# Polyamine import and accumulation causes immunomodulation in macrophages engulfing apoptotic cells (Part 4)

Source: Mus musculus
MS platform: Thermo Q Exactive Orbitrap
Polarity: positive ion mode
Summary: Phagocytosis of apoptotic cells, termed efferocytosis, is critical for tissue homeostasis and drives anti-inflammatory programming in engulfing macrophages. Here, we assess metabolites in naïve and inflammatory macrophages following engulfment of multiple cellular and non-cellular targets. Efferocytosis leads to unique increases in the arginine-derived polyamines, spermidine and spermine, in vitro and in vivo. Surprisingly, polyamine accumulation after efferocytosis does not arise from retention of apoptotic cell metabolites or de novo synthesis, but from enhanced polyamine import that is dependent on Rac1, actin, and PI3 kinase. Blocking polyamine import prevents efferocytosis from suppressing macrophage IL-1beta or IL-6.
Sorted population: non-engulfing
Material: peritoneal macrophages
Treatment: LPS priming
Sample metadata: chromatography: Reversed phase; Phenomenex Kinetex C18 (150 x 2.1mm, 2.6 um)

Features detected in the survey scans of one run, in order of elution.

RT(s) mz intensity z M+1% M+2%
9 326.936 4.2e4 - - -
9 145.086 5.3e4 - - -
9 96.056 4.5e4 - - -
9 129.958 4.5e4 - - -
9 182.996 4.1e4 - - -
10 111.024 6.3e4 - - -
10 82.066 5.6e4 - - -
10 118.032 4.9e4 - - -
10 213.112 4.7e4 - - -
11 115.039 6.1e4 - - -
11 217.998 6.0e4 - - -
11 260.923 5.0e4 - - -
11 91.025 7.8e4 - - -
11 197.117 5.6e4 - - -
11 140.032 5.2e4 - - -
11 142.061 5.2e4 - - -
11 130.123 4.1e4 - - -
11 169.990 4.0e4 - - -
11 131.070 4.1e4 - - -
12 201.972 6.1e4 - - -
12 153.127 5.7e4 - - -
12 157.988 5.4e4 - - -
12 74.024 5.1e4 - - -
12 127.544 5.1e4 - - -
12 109.516 4.6e4 - - -
12 128.118 4.3e4 - - -
12 109.065 4.3e4 - - -
12 170.081 5.9e4 - - -
12 83.086 4.6e4 - - -
12 331.915 4.6e4 - - -
12 75.064 4.2e4 - - -
12 101.097 4.1e4 - - -
13 117.102 5.5e4 - - -
13 156.065 5.2e4 - - -
13 69.071 4.9e4 - - -
14 184.485 5.0e4 - - -
14 95.044 4.6e4 - - -
14 175.090 6.3e4 - - -
14 115.039 5.7e4 - - -
14 127.544 5.5e4 - - -
14 109.516 4.5e4 - - -
15 120.024 1.6e5 - - -
15 302.913 6.3e4 - - -
15 218.984 5.6e4 - - -
15 113.968 5.9e4 - - -
15 73.085 5.0e4 - - -
15 123.067 4.5e4 - - -
15 76.042 4.6e4 - - -
15 187.107 4.5e4 - - -
16 224.988 5.8e4 - - -
16 112.062 5.3e4 - - -
16 132.531 5.2e4 - - -
16 159.076 4.6e4 - - -
16 119.014 5.9e4 - - -
16 129.054 5.2e4 - - -
16 101.079 4.5e4 - - -
16 124.076 4.5e4 - - -
16 119.025 6.2e4 - - -
16 138.480 5.0e4 - - -
17 116.082 4.9e4 - - -
17 305.898 4.8e4 - - -
17 109.065 4.7e4 - - -
17 110.017 7.9e4 - - -
17 85.060 5.4e4 - - -
17 135.530 5.2e4 - - -
17 182.996 5.0e4 - - -
17 142.061 4.5e4 - - -
18 170.081 4.6e4 - - -
18 95.044 5.1e4 - - -
18 145.049 3.9e4 - - -
19 303.920 6.0e4 - - -
19 137.071 5.1e4 - - -
19 76.042 4.6e4 - - -
19 141.102 5.0e4 - - -
19 155.987 4.7e4 - - -
19 217.998 4.6e4 - - -
19 83.050 4.5e4 - - -
19 121.101 4.2e4 - - -
20 100.014 5.7e4 - - -
20 187.133 4.2e4 - - -
20 129.054 5.7e4 - - -
20 295.896 4.7e4 - - -
20 100.059 6.2e4 - - -
20 175.090 4.9e4 - - -
21 175.107 4.9e4 - - -
21 102.038 7.1e4 - - -
21 140.070 6.8e4 - - -
21 113.968 6.3e4 - - -
21 112.520 6.1e4 - - -
21 157.988 5.3e4 - - -
21 117.028 5.3e4 - - -
21 109.516 5.1e4 - - -
21 116.966 4.8e4 - - -
21 130.123 4.4e4 - - -
21 131.070 4.4e4 - - -
21 143.154 4.4e4 - - -
21 142.061 5.5e4 - - -
21 201.971 5.3e4 - - -
21 132.004 5.1e4 - - -
21 142.967 5.0e4 - - -
21 152.071 4.7e4 - - -
21 129.055 4.7e4 - - -
21 113.961 4.4e4 - - -
22 116.082 5.4e4 - - -
22 131.090 4.4e4 - - -
22 76.042 4.3e4 - - -
22 114.074 1.1e5 - - -
22 102.128 6.7e4 - - -
22 224.987 6.4e4 - - -
22 119.086 6.2e4 - - -
22 147.990 5.9e4 - - -
22 111.044 5.4e4 - - -
22 275.888 4.8e4 - - -
22 154.086 4.7e4 - - -
22 159.065 4.2e4 - - -
23 186.112 6.5e4 - - -
23 153.055 5.6e4 - - -
23 225.131 5.3e4 - - -
23 101.079 4.8e4 - - -
23 111.024 4.6e4 - - -
23 155.987 4.5e4 - - -
23 95.044 4.4e4 - - -
23 144.138 4.4e4 - - -
23 69.071 4.6e4 - - -
24 102.038 5.8e4 - - -
24 98.961 3.9e4 - - -
25 110.017 7.5e4 - - -
25 217.154 6.5e4 - - -
25 170.081 5.8e4 - - -
25 82.023 6.0e4 - - -
25 238.145 5.5e4 - - -
25 186.112 5.5e4 - - -
25 170.117 5.5e4 - - -
25 160.965 5.0e4 - - -
25 159.076 4.8e4 - - -
25 227.163 4.6e4 - - -
25 123.067 4.0e4 - - -
25 156.065 5.6e4 - - -
25 154.097 4.7e4 - - -
25 154.985 4.6e4 - - -
25 184.485 4.5e4 - - -
26 117.102 5.1e4 - - -
27 143.154 4.9e4 - - -
27 331.914 4.3e4 - - -
27 129.054 4.9e4 - - -
27 128.118 4.6e4 - - -
27 192.138 4.5e4 - - -
27 132.003 4.5e4 - - -
27 153.127 6.6e4 - - -
27 83.086 4.9e4 - - -
27 145.049 4.6e4 - - -
28 137.082 6.7e4 - - -
28 178.086 5.7e4 - - -
28 141.102 5.0e4 - - -
28 187.107 4.6e4 - - -
28 127.544 6.1e4 - - -
28 130.533 5.7e4 - - -
28 184.075 4.5e4 - - -
28 154.086 4.5e4 - - -
28 139.098 4.5e4 - - -
29 139.123 4.4e4 - - -
29 128.046 5.3e4 - - -
29 141.054 4.8e4 - - -
29 144.138 5.7e4 - - -
29 113.961 5.2e4 - - -
29 91.524 5.2e4 - - -
29 225.131 4.8e4 - - -
30 120.024 1.6e5 - - -
30 116.966 3.9e4 - - -
30 129.054 5.4e4 - - -
30 113.968 5.3e4 - - -
30 121.101 4.2e4 - - -
30 137.071 6.3e4 - - -
30 173.117 5.8e4 - - -
30 224.988 4.8e4 - - -
30 165.091 4.7e4 - - -
30 130.123 4.7e4 - - -
30 219.174 3.9e4 - - -
31 153.055 5.2e4 - - -
31 190.979 5.1e4 - - -
31 173.081 4.8e4 - - -
31 136.062 5.7e4 - - -
31 294.862 4.2e4 - - -
31 116.082 3.8e4 - - -
32 131.070 5.5e4 - - -
32 174.976 6.0e4 - - -
32 175.090 5.8e4 - - -
32 159.102 5.8e4 - - -
32 112.062 5.1e4 - - -
32 76.042 4.5e4 - - -
32 137.082 5.7e4 - - -
32 69.071 4.9e4 - - -
32 139.123 4.3e4 - - -
33 138.480 1.6e5 - - -
33 119.014 4.8e4 - - -
33 127.972 5.4e4 - - -
34 125.530 1.9e5 - - -
34 355.875 1.9e5 - - -
34 234.956 1.4e5 - - -
34 267.901 8.0e4 - - -
35 77.999 1.4e6 - - -
35 200.995 1.3e6 - - -
35 192.979 9.7e5 - - -
35 224.011 9.6e5 - - -
35 99.013 8.6e5 - - -
35 196.016 8.4e5 - - -
35 87.005 7.9e5 - - -
35 114.964 7.7e5 - - -
35 305.899 6.8e5 - - -
35 110.519 6.8e5 - - -
35 94.546 6.5e5 - - -
35 149.940 6.1e5 - - -
35 213.982 5.9e5 - - -
35 72.938 5.8e5 - - -
35 88.510 4.9e5 - - -
35 99.011 4.9e5 - - -
35 318.886 4.3e5 - - -
35 212.011 4.2e5 - - -
35 177.979 4.0e5 - - -
35 183.985 3.7e5 - - -
35 188.000 3.6e5 - - -
35 107.518 3.5e5 - - -
35 163.491 3.5e5 - - -
35 250.972 3.2e5 - - -
35 118.943 3.1e5 - - -
35 285.893 3.0e5 - - -
35 103.510 3.0e5 - - -
35 170.961 2.9e5 - - -
35 276.896 2.8e5 - - -
35 201.990 2.8e5 - - -
35 132.975 2.7e5 - - -
35 79.520 2.6e5 - - -
35 102.030 2.6e5 - - -
35 326.919 2.4e5 - - -
35 197.000 2.4e5 - - -
35 396.902 2.2e5 - - -
35 169.990 2.1e5 - - -
35 117.028 1.8e5 - - -
35 224.995 1.8e5 - - -
35 113.007 1.7e5 - - -
35 320.883 1.7e5 - - -
35 202.974 1.6e5 - - -
35 190.966 1.5e5 - - -
35 187.963 1.4e5 - - -
35 295.869 1.4e5 - - -
35 267.042 1.3e5 - - -
35 316.914 1.2e5 - - -
35 295.896 1.1e5 - - -
35 139.963 1.5e6 - - -
35 138.995 1.3e6 - - -
35 208.039 1.3e6 - - -
35 129.979 1.3e6 - - -
35 185.023 1.3e6 - - -
35 229.098 1.3e6 3 33 -
35 84.960 1.2e6 - - -
35 157.974 1.1e6 - - -
35 343.144 1.1e6 2 27 -
35 115.017 1.0e6 - - -
35 102.971 1.0e6 - - -
35 289.926 9.4e5 - - -
35 235.000 8.7e5 - - -
35 100.033 8.6e5 - - -
35 120.981 8.4e5 - - -
35 162.007 7.7e5 - - -
35 109.522 7.2e5 - - -
35 181.988 6.7e5 - - -
35 155.990 6.1e5 - - -
35 417.845 6.1e5 - - -
35 248.900 6.0e5 - - -
35 68.994 5.7e5 - - -
35 102.533 5.6e5 - - -
35 230.889 5.2e5 - - -
35 171.005 5.0e5 - - -
35 116.036 4.6e5 - - -
35 142.959 4.6e5 - - -
35 112.967 4.6e5 - - -
35 302.913 4.6e5 - - -
35 95.523 4.5e5 - - -
35 401.873 4.4e5 - - -
35 90.009 4.1e5 - - -
35 101.528 3.7e5 - - -
35 109.524 3.7e5 - - -
35 380.929 3.5e5 - - -
35 218.033 3.4e5 - - -
35 153.993 3.3e5 - - -
35 104.529 3.3e5 - - -
35 273.954 3.2e5 - - -
35 339.903 3.1e5 - - -
35 269.920 3.0e5 - - -
35 276.026 3.0e5 - - -
35 100.932 2.9e5 - - -
35 140.962 2.9e5 - - -
35 96.961 2.8e5 - - -
35 201.018 2.6e5 - - -
35 154.485 2.6e5 - - -
35 119.037 2.5e5 - - -
35 120.015 2.4e5 - - -
35 155.987 2.4e5 - - -
35 147.990 2.3e5 - - -
35 215.979 2.3e5 - - -
35 151.937 2.1e5 - - -
35 246.861 2.1e5 - - -
35 119.025 2.1e5 - - -
35 253.010 2.0e5 - - -
35 105.520 2.0e5 - - -
35 307.652 2.0e5 - - -
35 322.936 1.9e5 - - -
35 261.887 1.9e5 - - -
35 174.999 1.8e5 - - -
35 151.983 1.8e5 - - -
35 168.010 1.8e5 - - -
35 279.897 1.7e5 - - -
35 127.544 1.7e5 - - -
35 300.919 1.6e5 - - -
35 133.927 1.6e5 - - -
35 130.533 1.5e5 - - -
35 199.975 1.4e5 - - -
35 218.984 1.3e5 - - -
35 101.985 1.3e5 - - -
35 135.530 1.2e5 - - -
35 234.005 1.0e5 - - -
35 172.028 9.6e4 - - -
35 90.008 9.6e4 - - -
35 173.956 9.0e4 - - -
35 177.007 1.4e6 - - -
35 255.943 1.3e6 - - -
35 104.031 1.0e6 - - -
35 107.031 1.0e6 - - -
35 296.971 3.7e5 - - -
35 82.023 3.2e5 - - -
35 103.032 3.2e5 - - -
35 214.917 2.6e5 - - -
35 232.928 2.4e5 - - -
35 196.039 2.2e5 - - -
35 91.524 2.0e5 - - -
35 180.044 2.0e5 - - -
35 280.992 1.9e5 - - -
35 143.011 1.6e5 - - -
35 83.518 1.2e5 - - -
35 213.018 1.1e5 - - -
35 95.044 1.0e6 - - -
35 94.546 8.1e5 - - -
35 92.523 7.6e5 - - -
35 141.051 7.0e5 - - -
35 83.537 6.8e5 - - -
35 152.036 5.3e5 - - -
35 164.067 5.2e5 - - -
35 73.532 4.6e5 - - -
35 94.547 4.5e5 - - -
35 107.529 3.4e5 - - -
35 102.038 2.9e5 - - -
35 82.014 2.5e5 - - -
35 118.035 2.3e5 - - -
35 239.966 2.3e5 - - -
35 205.437 2.3e5 - - -
35 104.524 2.3e5 - - -
35 169.046 2.3e5 - - -
35 161.029 2.2e5 - - -
35 192.061 2.0e5 - - -
35 102.037 1.9e5 - - -
35 260.924 9.9e4 - - -
36 100.025 6.4e5 - - -
36 298.876 4.7e5 - - -
36 211.984 1.4e5 - - -
36 236.906 1.3e6 - - -
36 350.891 7.4e5 - - -
36 282.904 5.9e5 - - -
36 209.946 5.7e5 - - -
36 323.931 2.6e5 - - -
36 170.957 1.3e6 - - -
36 372.881 1.1e6 - - -
36 440.868 1.1e6 - - -
36 203.223 1.0e6 - - -
36 272.944 8.2e5 - - -
36 508.856 8.1e5 - - -
36 132.987 7.0e5 - - -
36 204.957 6.4e5 - - -
36 576.843 6.1e5 - - -
36 340.931 5.9e5 - - -
36 418.879 5.8e5 - - -
36 486.866 5.0e5 - - -
36 644.830 4.9e5 - - -
36 554.853 4.4e5 - - -
36 261.961 3.2e5 - - -
36 270.977 2.5e5 - - -
36 147.113 2.5e5 - - -
36 161.018 2.3e5 - - -
36 95.061 2.3e5 - - -
36 120.987 2.2e5 - - -
36 134.069 2.1e5 - - -
36 188.212 1.9e5 - - -
37 111.541 1.4e6 - - -
37 832.819 1.3e6 1 45 -
37 801.834 1.2e6 - - -
37 135.053 1.2e6 - - -
37 733.846 1.2e6 - - -
37 767.840 1.1e6 - - -
37 597.872 1.1e6 - - -
37 835.828 1.0e6 - - -
37 129.139 9.7e5 - - -
